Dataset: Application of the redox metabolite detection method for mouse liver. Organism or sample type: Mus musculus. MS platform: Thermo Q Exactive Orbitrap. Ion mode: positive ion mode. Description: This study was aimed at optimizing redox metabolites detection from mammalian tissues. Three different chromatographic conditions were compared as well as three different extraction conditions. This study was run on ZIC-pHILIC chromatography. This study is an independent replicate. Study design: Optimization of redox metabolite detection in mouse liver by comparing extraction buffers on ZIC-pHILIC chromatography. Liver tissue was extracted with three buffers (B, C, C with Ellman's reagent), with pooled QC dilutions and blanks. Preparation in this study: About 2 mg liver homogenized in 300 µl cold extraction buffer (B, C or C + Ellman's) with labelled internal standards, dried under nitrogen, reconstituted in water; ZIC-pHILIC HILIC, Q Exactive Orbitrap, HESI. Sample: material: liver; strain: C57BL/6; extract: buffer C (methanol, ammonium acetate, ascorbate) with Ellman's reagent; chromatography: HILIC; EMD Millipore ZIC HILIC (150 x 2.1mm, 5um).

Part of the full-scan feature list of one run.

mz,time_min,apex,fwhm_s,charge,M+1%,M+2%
123.055,9.30,3.5e6,12,1,6,-
210.089,9.30,3.9e5,15,-,-,-
914.144,9.30,3.8e5,15,-,-,-
73.789,9.33,4.6e5,15,-,-,-
74.096,9.35,8.5e6,4,-,-,-
261.144,9.38,1.4e7,13,1,11,1
190.071,9.38,3.1e6,13,-,-,-
189.123,9.38,2.0e6,16,1,9,-
133.061,9.38,8.1e5,10,-,-,-
172.060,9.38,7.7e5,13,-,-,-
537.041,9.38,5.0e5,30,-,-,-
169.058,9.38,4.4e5,16,-,-,-
132.077,9.40,2.7e6,9,-,-,-
212.053,9.40,3.7e5,10,-,-,-
333.086,9.45,4.7e7,73,1,12,-
104.070,9.45,6.1e5,7,-,-,-
326.108,9.45,4.7e5,13,1,12,-
132.077,9.50,3.6e6,8,-,-,-
118.086,9.50,3.3e6,6,1,6,-
156.077,9.50,3.1e6,16,-,-,-
90.055,9.50,1.6e6,16,1,3,-
162.112,9.50,1.0e6,6,-,-,-
342.139,9.50,7.8e5,6,-,-,-
221.110,9.50,7.5e5,6,-,-,-
204.123,9.50,5.4e5,6,-,-,-
309.129,9.50,3.8e5,6,-,-,-
355.068,9.55,5.8e6,16,1,12,4
371.042,9.55,9.0e5,18,1,14,11
687.147,9.55,5.0e5,15,1,32,-
194.058,9.58,1.9e6,13,1,7,-
168.044,9.58,4.8e5,16,-,-,-
665.164,9.58,4.5e5,19,1,28,-
87.044,9.60,4.2e5,15,-,-,-
104.071,9.63,2.0e6,15,1,4,-
86.060,9.63,3.8e5,16,-,-,-
106.050,9.68,7.0e5,15,-,-,-
152.049,9.68,6.8e5,15,-,-,-
148.060,9.70,2.8e7,15,1,5,1
76.039,9.70,7.6e5,12,-,-,-
102.055,9.70,7.4e5,16,-,-,-
837.147,9.70,3.7e5,13,-,-,-
222.079,9.72,1.9e6,13,1,8,5
342.139,9.72,1.9e6,6,1,17,-
309.129,9.72,7.6e5,7,-,-,-
547.080,9.72,7.6e5,13,1,29,8
162.112,9.72,4.7e5,7,-,-,-
425.044,9.72,4.7e5,18,-,-,-
528.055,9.72,4.3e5,22,-,-,-
184.073,9.75,8.6e7,6,-,-,-
216.063,9.75,2.2e6,16,1,6,-
118.061,9.75,9.4e5,18,1,5,-
249.108,9.77,8.0e5,12,1,10,-
399.144,9.80,6.1e6,18,1,17,5
527.051,9.80,2.0e6,22,-,-,-
560.078,9.82,2.9e6,15,1,17,4
688.134,9.82,2.2e6,10,1,27,13
306.075,9.82,2.0e6,15,1,11,5
184.065,9.82,1.3e6,17,-,-,-
98.984,9.82,1.2e6,6,-,-,-
505.069,9.85,8.1e7,16,1,21,8
367.139,9.85,1.2e6,10,1,11,-
184.073,9.87,1.8e8,12,1,5,1
262.050,9.87,2.7e6,16,-,-,-
162.076,9.87,1.3e6,20,1,7,-
134.045,9.87,8.3e5,13,-,-,-
125.000,9.87,7.5e5,12,-,-,-
185.071,9.87,6.5e5,15,-,-,-
206.055,9.87,6.0e5,18,-,-,-
144.065,9.87,4.3e5,33,-,-,-
298.096,9.87,4.3e5,22,-,-,-
159.076,9.92,1.5e6,19,1,7,-
448.047,9.92,1.1e6,16,1,19,8
184.083,9.92,8.7e5,9,-,-,-
98.984,9.95,3.7e6,9,-,-,-
176.103,9.95,1.7e6,22,1,9,-
173.021,9.97,1.5e7,13,1,3,1
333.140,9.97,2.9e6,13,1,12,-
195.003,9.97,1.9e6,12,1,4,-
345.034,9.97,1.7e6,10,1,7,-
306.129,9.97,1.0e6,15,1,10,8
140.011,9.97,5.7e5,15,-,-,-
428.036,10.00,9.3e6,15,1,10,2
342.139,10.00,1.0e6,7,-,-,-
118.086,10.00,9.9e5,7,-,-,-
258.110,10.00,8.3e5,7,-,-,-
164.074,10.00,7.6e5,19,1,8,-
309.129,10.00,6.6e5,7,-,-,-
218.078,10.00,4.5e5,13,-,-,-
218.150,10.00,4.4e5,18,-,-,-
497.057,10.03,7.5e5,12,1,13,-
450.018,10.03,4.0e5,24,1,10,-
74.096,10.10,7.9e6,18,-,-,-
325.043,10.10,6.3e6,13,1,10,2
212.043,10.10,6.9e5,11,-,-,-
249.063,10.10,5.5e5,15,-,-,-
245.113,10.10,5.0e5,13,1,10,-
205.082,10.14,7.7e6,13,1,8,1
489.114,10.14,5.0e6,13,1,16,3
608.089,10.14,3.1e6,15,1,20,5
204.086,10.14,1.8e6,13,1,9,35
